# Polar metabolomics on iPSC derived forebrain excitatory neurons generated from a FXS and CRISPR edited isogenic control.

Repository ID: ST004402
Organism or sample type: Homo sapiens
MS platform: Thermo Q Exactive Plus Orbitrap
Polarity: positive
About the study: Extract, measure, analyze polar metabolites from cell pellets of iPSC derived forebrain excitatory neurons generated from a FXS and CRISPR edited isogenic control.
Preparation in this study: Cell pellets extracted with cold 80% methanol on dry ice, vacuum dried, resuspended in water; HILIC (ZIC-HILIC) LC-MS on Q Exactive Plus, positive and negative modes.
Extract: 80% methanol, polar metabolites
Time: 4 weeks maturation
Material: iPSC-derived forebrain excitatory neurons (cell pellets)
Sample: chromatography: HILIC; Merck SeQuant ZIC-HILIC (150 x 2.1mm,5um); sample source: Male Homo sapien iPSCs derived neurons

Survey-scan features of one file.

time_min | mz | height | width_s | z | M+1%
4.97 | 404.218 | 1.5e5 | 17 | - | -
4.97 | 333.147 | 1.5e5 | 6 | - | -
4.97 | 788.615 | 1.5e5 | 17 | 1 | 51
4.97 | 127.050 | 1.4e5 | 40 | - | -
4.97 | 211.053 | 1.3e5 | 22 | - | -
4.97 | 518.214 | 9.5e4 | 14 | - | -
4.97 | 409.066 | 9.4e4 | 14 | - | -
4.97 | 150.066 | 9.1e4 | 101 | - | -
4.97 | 548.296 | 9.0e4 | 17 | - | -
4.97 | 161.107 | 8.8e4 | 14 | - | -
4.97 | 181.108 | 8.7e4 | 12 | - | -
4.97 | 236.164 | 6.7e4 | 171 | - | -
4.97 | 140.071 | 6.6e4 | 179 | - | -
4.97 | 194.104 | 6.4e4 | 16 | - | -
4.97 | 259.190 | 5.8e4 | 155 | - | -
4.99 | 188.068 | 4.4e5 | 13 | 1 | 12
4.99 | 241.154 | 2.3e5 | 43 | - | -
4.99 | 77.039 | 1.6e5 | 13 | - | -
4.99 | 136.076 | 1.6e5 | 40 | - | -
4.99 | 212.084 | 1.5e5 | 30 | - | -
4.99 | 251.054 | 1.3e5 | 33 | - | -
4.99 | 387.084 | 1.1e5 | 12 | - | -
4.99 | 213.094 | 1.1e5 | 36 | - | -
4.99 | 162.091 | 7.8e4 | 19 | - | -
4.99 | 706.537 | 7.7e4 | 30 | - | -
4.99 | 236.081 | 7.6e4 | 7 | - | -
4.99 | 114.069 | 7.1e4 | 12 | - | -
4.99 | 227.139 | 6.4e4 | 13 | - | -
4.99 | 758.567 | 5.8e4 | 20 | - | -
4.99 | 132.056 | 5.6e4 | 179 | - | -
5.02 | 166.098 | 2.3e5 | 17 | - | -
5.02 | 120.088 | 2.3e5 | 14 | - | -
5.02 | 268.133 | 1.8e5 | 17 | - | -
5.02 | 261.121 | 1.5e5 | 46 | - | -
5.02 | 122.097 | 1.4e5 | 173 | - | -
5.02 | 166.101 | 1.3e5 | 13 | - | -
5.02 | 249.160 | 1.3e5 | 14 | - | -
5.02 | 400.244 | 1.2e5 | 20 | - | -
5.02 | 166.063 | 1.2e5 | 20 | - | -
5.02 | 208.133 | 1.0e5 | 78 | - | -
